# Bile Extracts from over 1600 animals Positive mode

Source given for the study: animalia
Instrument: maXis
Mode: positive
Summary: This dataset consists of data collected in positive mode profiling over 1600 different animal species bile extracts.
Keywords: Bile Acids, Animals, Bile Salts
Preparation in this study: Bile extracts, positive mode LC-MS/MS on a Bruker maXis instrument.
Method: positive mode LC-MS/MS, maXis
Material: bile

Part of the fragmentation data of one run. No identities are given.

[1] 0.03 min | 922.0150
# Minor (0-10%)
678.001 / 299.113 / 301.116 / 678.988
# Dominant (40-100%)
922.011

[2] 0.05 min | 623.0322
# Intermediate (10-40%)
477.989 / 558.020 / 475.992 / 393.971 / 455.988 / 415.972 / 413.978 / 331.951
# Dominant (40-100%)
540.006 / 623.032

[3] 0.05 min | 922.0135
# Minor (0-10%)
789.950 / 266.970 / 580.255
# Dominant (40-100%)
922.022

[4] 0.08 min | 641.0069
# Intermediate (10-40%)
601.924 / 603.029 / 129.949 / 582.020 / 237.981
# Dominant (40-100%)
602.023 / 601.984

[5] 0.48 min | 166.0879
# Minor (0-10%)
104.062 / 118.068 / 119.066 / 107.046 / 118.054 / 98.979
# Intermediate (10-40%)
95.064 / 121.085
# Dominant (40-100%)
120.082 / 103.057

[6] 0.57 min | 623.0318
# Intermediate (10-40%)
477.989 / 558.019 / 393.971 / 475.995 / 455.988 / 415.973 / 413.979 / 331.954
# Dominant (40-100%)
540.006 / 623.031

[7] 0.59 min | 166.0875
# Minor (0-10%)
103.025 / 104.060 / 105.064 / 102.047
# Intermediate (10-40%)
121.086
# Dominant (40-100%)
120.082 / 103.055

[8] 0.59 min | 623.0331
# Intermediate (10-40%)
558.016 / 475.994 / 393.971 / 455.986 / 415.974 / 413.975 / 541.014
# Dominant (40-100%)
540.008 / 623.032 / 477.989

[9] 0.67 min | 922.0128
# Minor (0-10%)
527.178 / 250.979 / 104.109 / 288.037 / 427.904 / 560.964 / 622.043
# Intermediate (10-40%)
203.052
# Dominant (40-100%)
922.010

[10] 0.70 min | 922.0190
# Minor (0-10%)
204.036 / 135.007 / 790.003 / 746.720 / 365.916
# Intermediate (10-40%)
203.053 / 365.105 / 301.068
# Dominant (40-100%)
922.022

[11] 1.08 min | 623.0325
# Intermediate (10-40%)
558.014 / 477.991 / 475.994 / 455.989 / 393.970 / 415.969 / 413.978 / 541.009
# Dominant (40-100%)
540.007 / 623.032

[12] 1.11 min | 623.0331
# Intermediate (10-40%)
477.987 / 558.018 / 475.996 / 393.970 / 455.990 / 413.977 / 415.971 / 541.008
# Dominant (40-100%)
623.032 / 540.004

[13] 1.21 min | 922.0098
# Minor (0-10%)
789.998 / 302.066 / 804.441 / 301.139 / 715.929 / 451.480 / 288.030 / 303.056
# Intermediate (10-40%)
301.075
# Dominant (40-100%)
922.018

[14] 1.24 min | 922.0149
# Minor (0-10%)
622.054 / 303.073 / 789.993 / 301.139 / 547.054 / 277.894 / 658.971
# Intermediate (10-40%)
301.077 / 301.042
# Dominant (40-100%)
922.013

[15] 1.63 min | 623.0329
# Intermediate (10-40%)
477.989 / 558.016 / 475.992 / 393.971 / 455.986 / 413.981 / 415.970 / 541.007
# Dominant (40-100%)
540.006 / 623.030

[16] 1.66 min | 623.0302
# Intermediate (10-40%)
477.988 / 558.017 / 393.969 / 475.994 / 455.985 / 415.972 / 413.975 / 331.954
# Dominant (40-100%)
540.005 / 623.032

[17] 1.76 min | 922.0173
# Minor (0-10%)
301.062 / 789.996 / 301.011 / 643.974 / 446.870 / 321.137
# Dominant (40-100%)
922.014

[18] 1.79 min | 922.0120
# Minor (0-10%)
302.072 / 790.127 / 301.037 / 789.918 / 225.095
# Intermediate (10-40%)
301.072
# Dominant (40-100%)
922.016

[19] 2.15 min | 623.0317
# Intermediate (10-40%)
558.018 / 475.995 / 393.972 / 455.986 / 415.971 / 413.974 / 331.953
# Dominant (40-100%)
540.007 / 623.034 / 477.989

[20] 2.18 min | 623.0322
# Intermediate (10-40%)
558.015 / 393.971 / 475.994 / 455.988 / 331.953 / 413.978 / 415.970
# Dominant (40-100%)
540.006 / 623.032 / 477.989

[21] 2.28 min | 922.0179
# Minor (0-10%)
303.072 / 301.039 / 298.083 / 302.079 / 644.004
# Intermediate (10-40%)
301.075
# Dominant (40-100%)
922.024

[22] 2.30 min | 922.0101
# Minor (0-10%)
303.182 / 349.059 / 566.989 / 499.919 / 568.221
# Intermediate (10-40%)
301.072
# Dominant (40-100%)
922.016

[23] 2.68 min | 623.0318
# Intermediate (10-40%)
477.988 / 558.015 / 393.970 / 475.993 / 455.990 / 413.976 / 415.970 / 331.954
# Dominant (40-100%)
540.005 / 623.032

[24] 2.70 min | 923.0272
# Minor (0-10%)
303.073 / 300.977 / 644.003 / 622.018 / 722.021 / 301.014 / 544.005
# Intermediate (10-40%)
302.072
# Dominant (40-100%)
301.073

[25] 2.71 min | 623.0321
# Intermediate (10-40%)
558.017 / 475.995 / 455.990 / 393.968 / 415.972 / 413.976 / 331.954
# Dominant (40-100%)
540.005 / 623.033 / 477.989

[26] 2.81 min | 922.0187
# Minor (0-10%)
789.982 / 677.967 / 693.081 / 644.006 / 622.052 / 302.070 / 290.020 / 634.475
# Intermediate (10-40%)
301.068
# Dominant (40-100%)
922.010

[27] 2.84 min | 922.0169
# Minor (0-10%)
301.080 / 301.158 / 789.998 / 697.338 / 622.025 / 302.136 / 728.822 / 302.058
# Dominant (40-100%)
922.021

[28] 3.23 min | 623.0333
# Intermediate (10-40%)
477.989 / 558.019 / 475.995 / 393.970 / 455.990 / 413.974 / 415.974 / 541.011
# Dominant (40-100%)
540.008 / 623.034

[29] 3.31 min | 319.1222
# Intermediate (10-40%)
256.099 / 255.110 / 226.074 / 240.089 / 283.102 / 213.104 / 228.075 / 212.103 / 242.100
# Dominant (40-100%)
241.099

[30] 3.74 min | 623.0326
# Intermediate (10-40%)
558.017 / 393.969 / 475.993 / 455.986 / 415.972 / 413.974 / 331.953
# Dominant (40-100%)
540.006 / 623.032 / 477.989

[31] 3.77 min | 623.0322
# Intermediate (10-40%)
477.989 / 558.016 / 475.990 / 393.972 / 455.989 / 413.977 / 415.972 / 541.013
# Dominant (40-100%)
540.007 / 623.034

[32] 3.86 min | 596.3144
# Minor (0-10%)
288.093 / 289.099 / 213.162 / 573.259 / 142.940 / 594.265 / 435.279
# Intermediate (10-40%)
472.316 / 148.004
# Dominant (40-100%)
471.308

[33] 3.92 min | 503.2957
# Minor (0-10%)
501.286 / 501.253 / 145.115 / 485.274 / 159.121 / 320.155 / 411.291 / 303.127 / 118.057
# Dominant (40-100%)
503.297

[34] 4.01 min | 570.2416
# Minor (0-10%)
502.300 / 492.340
# Intermediate (10-40%)
491.334 / 236.058 / 271.206 / 208.064 / 126.027 / 238.078 / 552.226
# Dominant (40-100%)
570.241

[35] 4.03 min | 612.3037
# Intermediate (10-40%)
469.283 / 488.305 / 610.270 / 148.002 / 570.232 / 485.275 / 574.300 / 487.220 / 589.258
# Dominant (40-100%)
487.307

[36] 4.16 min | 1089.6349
# Intermediate (10-40%)
575.343 / 480.278 / 238.075 / 516.298
# Dominant (40-100%)
574.339 / 556.329 / 502.298 / 462.267 / 520.308 / 538.319

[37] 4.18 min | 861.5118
# Intermediate (10-40%)
575.343 / 557.332 / 238.075 / 255.211 / 503.301
# Dominant (40-100%)
574.339 / 556.329 / 502.298 / 520.308 / 538.318

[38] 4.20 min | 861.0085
# Intermediate (10-40%)
575.342 / 238.075 / 557.332 / 255.211 / 503.301
# Dominant (40-100%)
574.340 / 556.329 / 502.298 / 520.308 / 538.318

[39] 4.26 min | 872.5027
# Intermediate (10-40%)
238.075 / 538.318 / 597.325 / 472.312
# Dominant (40-100%)
596.321 / 471.307 / 574.341 / 556.330 / 502.298 / 520.309

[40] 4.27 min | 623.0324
# Intermediate (10-40%)
477.989 / 558.017 / 475.994 / 393.971 / 455.989 / 413.977 / 415.974 / 541.010
# Dominant (40-100%)
540.005 / 623.030

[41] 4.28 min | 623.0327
# Intermediate (10-40%)
477.988 / 558.018 / 475.993 / 393.971 / 455.988 / 413.978 / 541.007 / 415.973
# Dominant (40-100%)
540.006 / 623.032

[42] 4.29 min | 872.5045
# Intermediate (10-40%)
520.310 / 502.297 / 597.325 / 538.320 / 472.309
# Dominant (40-100%)
596.322 / 471.306 / 238.076 / 574.339 / 556.330

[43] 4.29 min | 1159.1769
# Intermediate (10-40%)
575.345 / 556.328 / 238.075 / 597.328 / 1044.643 / 538.320 / 576.344 / 471.310
# Dominant (40-100%)
574.340 / 596.322

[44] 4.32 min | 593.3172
# Minor (0-10%)
255.210 / 253.196 / 242.046 / 524.285 / 520.309
# Intermediate (10-40%)
238.075 / 472.311 / 502.294 / 453.297
# Dominant (40-100%)
471.306

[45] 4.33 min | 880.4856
# Intermediate (10-40%)
556.328 / 520.309 / 618.306 / 538.315 / 471.307 / 737.306 / 596.324
# Dominant (40-100%)
238.076 / 574.341 / 502.300

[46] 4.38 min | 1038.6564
# Intermediate (10-40%)
520.310 / 538.318 / 502.296 / 556.332 / 220.065 / 503.300 / 575.342 / 557.334
# Dominant (40-100%)
238.076 / 574.338

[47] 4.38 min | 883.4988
# Intermediate (10-40%)
618.306 / 502.296 / 520.307 / 556.330 / 538.315 / 575.342 / 619.314 / 239.077
# Dominant (40-100%)
238.075 / 574.338

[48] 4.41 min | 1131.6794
# Intermediate (10-40%)
538.319 / 502.299 / 520.307 / 575.344 / 557.332 / 239.075 / 596.322
# Dominant (40-100%)
238.074 / 574.340 / 556.327

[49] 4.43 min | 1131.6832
# Minor (0-10%)
239.080 / 220.059
# Intermediate (10-40%)
556.328 / 538.318 / 575.343 / 520.310 / 502.297 / 557.335
# Dominant (40-100%)
238.076 / 574.340

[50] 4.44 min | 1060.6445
# Minor (0-10%)
260.062 / 598.325 / 579.318
# Intermediate (10-40%)
472.314 / 597.331 / 453.303 / 578.318 / 238.077
# Dominant (40-100%)
471.308 / 596.319

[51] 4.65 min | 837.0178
# Minor (0-10%)
379.299 / 238.075
# Intermediate (10-40%)
505.317 / 558.345 / 541.339 / 523.329 / 506.313
# Dominant (40-100%)
504.313 / 540.334 / 522.324

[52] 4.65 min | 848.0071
# Intermediate (10-40%)
540.335 / 522.323 / 505.317 / 581.329 / 562.315 / 148.005 / 541.336 / 453.295
# Dominant (40-100%)
580.328 / 504.314

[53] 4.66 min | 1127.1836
# Intermediate (10-40%)
581.331 / 574.341 / 556.330 / 522.320 / 541.340 / 559.350
# Dominant (40-100%)
580.326 / 540.335 / 558.346 / 504.315

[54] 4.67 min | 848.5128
# Intermediate (10-40%)
522.324 / 581.327 / 505.317 / 148.004 / 562.319 / 541.340 / 578.312
# Dominant (40-100%)
580.328 / 504.315 / 540.332

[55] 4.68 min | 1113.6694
# Intermediate (10-40%)
556.330 / 541.337 / 559.349 / 505.318 / 523.328 / 538.319
# Dominant (40-100%)
540.335 / 558.344 / 504.313 / 522.323

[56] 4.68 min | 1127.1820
# Intermediate (10-40%)
504.313 / 581.332 / 578.312 / 538.320
# Dominant (40-100%)
580.327 / 540.330 / 556.332 / 558.342 / 574.335 / 522.327

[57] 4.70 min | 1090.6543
# Intermediate (10-40%)
505.317 / 238.075 / 523.326 / 541.338 / 559.348 / 520.308
# Dominant (40-100%)
504.314 / 522.324 / 540.336 / 558.344

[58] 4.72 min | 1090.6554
# Intermediate (10-40%)
505.317 / 559.348 / 523.326 / 541.340 / 397.310
# Dominant (40-100%)
504.314 / 558.344 / 522.324 / 540.335 / 238.076

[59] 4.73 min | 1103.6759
# Minor (0-10%)
541.337 / 523.323 / 505.320
# Intermediate (10-40%)
559.348 / 540.335 / 522.325 / 238.075 / 504.313 / 560.346
# Dominant (40-100%)
558.346

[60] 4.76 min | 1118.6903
# Intermediate (10-40%)
559.348 / 540.334 / 504.314 / 522.324 / 238.075 / 397.310 / 505.317 / 541.338 / 560.347
# Dominant (40-100%)
558.345

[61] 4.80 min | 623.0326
# Intermediate (10-40%)
477.990 / 558.017 / 475.995 / 393.971 / 455.987 / 413.979 / 541.009 / 415.972
# Dominant (40-100%)
540.006 / 623.031

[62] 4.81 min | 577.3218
# Minor (0-10%)
148.005 / 238.074 / 544.306 / 505.318 / 562.317 / 255.210
# Intermediate (10-40%)
504.311 / 526.296 / 456.315
# Dominant (40-100%)
455.312

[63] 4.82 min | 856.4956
# Intermediate (10-40%)
455.314 / 505.311 / 721.305
# Dominant (40-100%)
504.314 / 238.073 / 522.323 / 580.331 / 602.310 / 558.342 / 540.336

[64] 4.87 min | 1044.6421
# Intermediate (10-40%)
562.318 / 581.331 / 504.314 / 544.306 / 456.312 / 522.325 / 487.300 / 558.345
# Dominant (40-100%)
580.328 / 455.311

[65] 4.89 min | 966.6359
# Minor (0-10%)
379.298 / 506.319
# Intermediate (10-40%)
505.316 / 558.347 / 540.332 / 523.328 / 238.075 / 397.309
# Dominant (40-100%)
504.314 / 522.323

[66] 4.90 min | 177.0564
# Minor (0-10%)
148.962 / 122.033 / 132.059 / 105.077 / 151.014
# Intermediate (10-40%)
121.029 / 150.025
# Dominant (40-100%)
149.025

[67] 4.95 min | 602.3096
# Minor (0-10%)
596.294 / 600.280 / 566.289 / 578.271 / 431.280 / 598.279 / 566.248 / 599.304 / 356.262
# Dominant (40-100%)
602.310

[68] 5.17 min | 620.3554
# Intermediate (10-40%)
558.018 / 475.992 / 393.972 / 455.983 / 618.305 / 413.980 / 415.976
# Dominant (40-100%)
620.358 / 540.008 / 477.990

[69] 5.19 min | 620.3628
# Intermediate (10-40%)
477.987 / 620.360 / 558.018 / 393.972 / 475.996 / 455.987 / 413.976 / 618.306 / 415.969
# Dominant (40-100%)
540.006

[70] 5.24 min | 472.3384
# Minor (0-10%)
470.322 / 255.213 / 469.296 / 175.001
# Dominant (40-100%)
472.341

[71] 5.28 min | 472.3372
# Minor (0-10%)
470.291 / 469.281 / 451.276 / 119.089 / 135.006 / 135.108 / 148.002 / 150.048 / 153.039
# Dominant (40-100%)
472.337

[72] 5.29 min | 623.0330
# Intermediate (10-40%)
558.017 / 393.973 / 475.996 / 415.969 / 455.990 / 413.977 / 541.006
# Dominant (40-100%)
540.008 / 623.035 / 477.991

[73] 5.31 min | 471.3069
# Minor (0-10%)
202.178 / 297.183 / 218.104 / 183.113 / 315.238 / 189.088 / 147.101
# Intermediate (10-40%)
184.075
# Dominant (40-100%)
471.307 / 469.292

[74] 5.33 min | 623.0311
# Intermediate (10-40%)
477.988 / 558.015 / 455.990 / 393.970 / 475.987 / 415.970 / 413.978
# Dominant (40-100%)
623.031 / 540.007 / 598.310

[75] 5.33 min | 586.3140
# Minor (0-10%)
584.303 / 140.069 / 568.293 / 184.074 / 463.329 / 552.285 / 142.936 / 148.001 / 130.035
# Dominant (40-100%)
586.313

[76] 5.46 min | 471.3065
# Minor (0-10%)
469.295 / 184.074 / 453.289 / 454.301 / 175.110 / 185.075 / 178.142 / 216.000 / 145.092
# Dominant (40-100%)
471.307

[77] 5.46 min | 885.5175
# Minor (0-10%)
472.314 / 439.196
# Intermediate (10-40%)
438.194 / 471.307
# Dominant (40-100%)
437.193

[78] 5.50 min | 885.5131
# Minor (0-10%)
472.321 / 472.299 / 471.230 / 473.316 / 437.022 / 439.185 / 471.170
# Intermediate (10-40%)
438.191
# Dominant (40-100%)
437.191 / 471.309

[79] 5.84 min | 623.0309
# Intermediate (10-40%)
477.989 / 558.018 / 393.974 / 475.993 / 455.988 / 413.976 / 541.011 / 415.973
# Dominant (40-100%)
623.033 / 540.005

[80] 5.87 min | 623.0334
# Intermediate (10-40%)
558.017 / 393.968 / 475.998 / 413.976 / 415.973 / 455.988 / 541.014
# Dominant (40-100%)
540.007 / 623.032 / 477.989

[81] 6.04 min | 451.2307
# Minor (0-10%)
184.077 / 365.153 / 254.195 / 380.259 / 338.974 / 107.086 / 343.024 / 157.102 / 363.964
# Dominant (40-100%)
451.227

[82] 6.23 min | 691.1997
# Minor (0-10%)
243.100 / 367.141 / 243.059
# Intermediate (10-40%)
366.138 / 184.072
# Dominant (40-100%)
365.137

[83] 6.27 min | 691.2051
# Minor (0-10%)
185.080 / 365.039 / 243.104 / 366.082 / 184.037 / 135.001
# Intermediate (10-40%)
366.140 / 365.085
# Dominant (40-100%)
365.134 / 184.071

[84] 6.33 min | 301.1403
# Minor (0-10%)
228.997 / 145.078 / 167.054 / 215.999
# Intermediate (10-40%)
245.082 / 271.087
# Dominant (40-100%)
301.140

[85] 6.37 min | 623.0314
# Intermediate (10-40%)
477.988 / 558.015 / 475.994 / 393.971 / 455.986 / 413.978 / 541.004 / 331.957
# Dominant (40-100%)
623.029 / 540.004

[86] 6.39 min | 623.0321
# Intermediate (10-40%)
477.988 / 475.993 / 558.015 / 393.972 / 455.980 / 413.976 / 415.971 / 331.957
# Dominant (40-100%)
540.004 / 623.032

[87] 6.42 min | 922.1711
# Minor (0-10%)
184.073 / 546.351 / 644.016 / 342.161 / 725.562 / 338.898 / 135.007 / 536.759
# Intermediate (10-40%)
302.146
# Dominant (40-100%)
301.142

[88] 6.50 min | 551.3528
# Minor (0-10%)
104.108 / 195.001 / 208.000 / 342.302 / 189.986 / 120.966
# Intermediate (10-40%)
461.270 / 341.302
# Dominant (40-100%)
551.355 / 184.072

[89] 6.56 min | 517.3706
# Minor (0-10%)
293.085 / 135.001 / 302.053 / 349.182
# Dominant (40-100%)
517.369

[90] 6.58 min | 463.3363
# Minor (0-10%)
109.100
# Intermediate (10-40%)
161.131 / 115.077 / 294.312 / 147.117 / 273.225 / 159.117 / 256.211 / 173.133
# Dominant (40-100%)
255.211

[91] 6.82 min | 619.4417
# Intermediate (10-40%)
558.016 / 475.991 / 415.973 / 455.990 / 393.964 / 413.975 / 331.953
# Dominant (40-100%)
540.006 / 619.438 / 477.993

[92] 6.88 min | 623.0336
# Intermediate (10-40%)
558.015 / 393.971 / 475.989 / 455.990 / 413.976 / 184.074 / 541.007
# Dominant (40-100%)
540.007 / 623.030 / 477.991

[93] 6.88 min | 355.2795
# Minor (0-10%)
245.229 / 109.106 / 199.102 / 125.000 / 340.364 / 123.052 / 293.097 / 135.044
# Intermediate (10-40%)
184.076
# Dominant (40-100%)
355.278

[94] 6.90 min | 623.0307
# Intermediate (10-40%)
558.017 / 393.969 / 475.995 / 455.987 / 415.970 / 413.975 / 541.007
# Dominant (40-100%)
540.004 / 623.032 / 477.991

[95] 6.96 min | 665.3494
# Minor (0-10%)
663.478 / 135.000 / 622.033 / 185.072 / 663.417 / 337.056 / 136.058 / 109.106
# Intermediate (10-40%)
184.073
# Dominant (40-100%)
665.346

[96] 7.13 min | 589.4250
# Minor (0-10%)
509.295 / 135.005 / 286.107 / 587.430
# Dominant (40-100%)
589.423

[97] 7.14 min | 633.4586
# Minor (0-10%)
226.942 / 301.118 / 509.014 / 226.924 / 289.052
# Intermediate (10-40%)
301.147 / 373.211
# Dominant (40-100%)
633.454 / 184.075

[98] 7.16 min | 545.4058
# Minor (0-10%)
184.072 / 479.295 / 135.105 / 341.300
# Dominant (40-100%)
545.403

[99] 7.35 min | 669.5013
# Intermediate (10-40%)
146.985 / 610.419 / 487.431 / 184.071 / 486.365 / 669.500 / 487.361 / 611.421 / 185.078
# Dominant (40-100%)
486.426

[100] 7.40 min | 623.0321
# Intermediate (10-40%)
558.018 / 475.994 / 393.968 / 413.972 / 455.980 / 415.971 / 541.005
# Dominant (40-100%)
540.007 / 623.030 / 477.989

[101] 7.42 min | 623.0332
# Intermediate (10-40%)
393.966 / 475.994 / 455.986 / 415.974 / 413.980 / 331.952
# Dominant (40-100%)
540.005 / 623.033 / 477.985 / 558.014

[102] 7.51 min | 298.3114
# Minor (0-10%)
275.260 / 173.171 / 279.083 / 102.085
# Intermediate (10-40%)
229.232 / 228.189
# Dominant (40-100%)
228.231

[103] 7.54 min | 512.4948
# Minor (0-10%)
284.261 / 256.205 / 275.262 / 275.285 / 311.297 / 274.242
# Intermediate (10-40%)
257.269 / 274.278
# Dominant (40-100%)
256.265 / 283.264

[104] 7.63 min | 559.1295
# Minor (0-10%)
377.233 / 184.057 / 216.918 / 247.240 / 504.319 / 359.061
# Dominant (40-100%)
559.127

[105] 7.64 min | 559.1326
# Minor (0-10%)
177.017 / 223.064 / 257.229
# Dominant (40-100%)
559.131

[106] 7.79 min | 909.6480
# Minor (0-10%)
226.939 / 184.073 / 429.093 / 232.907 / 498.899 / 331.210 / 300.299
# Intermediate (10-40%)
200.960 / 226.958
# Dominant (40-100%)
909.649

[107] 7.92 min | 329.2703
# Minor (0-10%)
153.071 / 228.233 / 266.281 / 265.250 / 327.101
# Intermediate (10-40%)
264.264 / 265.279 / 327.067
# Dominant (40-100%)
184.073

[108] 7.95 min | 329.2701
# Minor (0-10%)
265.276 / 327.079 / 184.023 / 157.087 / 233.039
# Intermediate (10-40%)
125.001 / 236.238 / 185.079
# Dominant (40-100%)
184.073 / 264.273

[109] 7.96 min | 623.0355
# Intermediate (10-40%)
558.020 / 455.993 / 475.993 / 393.969 / 415.972 / 541.010 / 331.954
# Dominant (40-100%)
540.006 / 623.030 / 477.991

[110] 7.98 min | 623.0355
# Intermediate (10-40%)
475.992 / 455.986 / 541.014 / 415.971 / 413.977 / 393.969
# Dominant (40-100%)
540.002 / 623.036 / 558.018 / 477.989

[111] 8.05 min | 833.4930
# Intermediate (10-40%)
697.507 / 514.457 / 776.591 / 515.451 / 652.598 / 226.951 / 639.456 / 200.956
# Dominant (40-100%)
184.075 / 638.447

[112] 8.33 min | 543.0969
# Minor (0-10%)
256.265 / 135.004 / 274.278 / 226.945 / 340.293 / 256.212 / 226.883
# Intermediate (10-40%)
311.299
# Dominant (40-100%)
543.099 / 200.954

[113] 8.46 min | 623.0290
# Intermediate (10-40%)
558.019 / 477.990 / 393.969 / 475.998 / 455.991 / 415.969 / 540.991 / 216.923
# Dominant (40-100%)
540.005 / 623.029

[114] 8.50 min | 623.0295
# Intermediate (10-40%)
393.968 / 477.986 / 558.010 / 455.994 / 413.974 / 475.991 / 289.947 / 541.009
# Dominant (40-100%)
623.032 / 540.003

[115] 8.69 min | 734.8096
# Minor (0-10%)
597.486 / 336.922 / 326.875
# Intermediate (10-40%)
226.953 / 270.974 / 190.927 / 184.033 / 185.065
# Dominant (40-100%)
184.073 / 200.953

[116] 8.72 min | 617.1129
# Minor (0-10%)
226.949 / 200.952 / 158.964 / 218.931 / 200.909 / 226.930 / 614.076 / 326.922 / 216.924
# Dominant (40-100%)
617.115

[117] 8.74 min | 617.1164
# Minor (0-10%)
200.954 / 158.961 / 216.918 / 218.926 / 184.894 / 342.766 / 253.875 / 226.049 / 318.030
# Dominant (40-100%)
617.115

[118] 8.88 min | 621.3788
# Intermediate (10-40%)
553.386 / 314.182 / 558.021 / 477.996 / 455.982 / 393.976 / 475.992 / 554.388
# Dominant (40-100%)
313.180 / 540.009
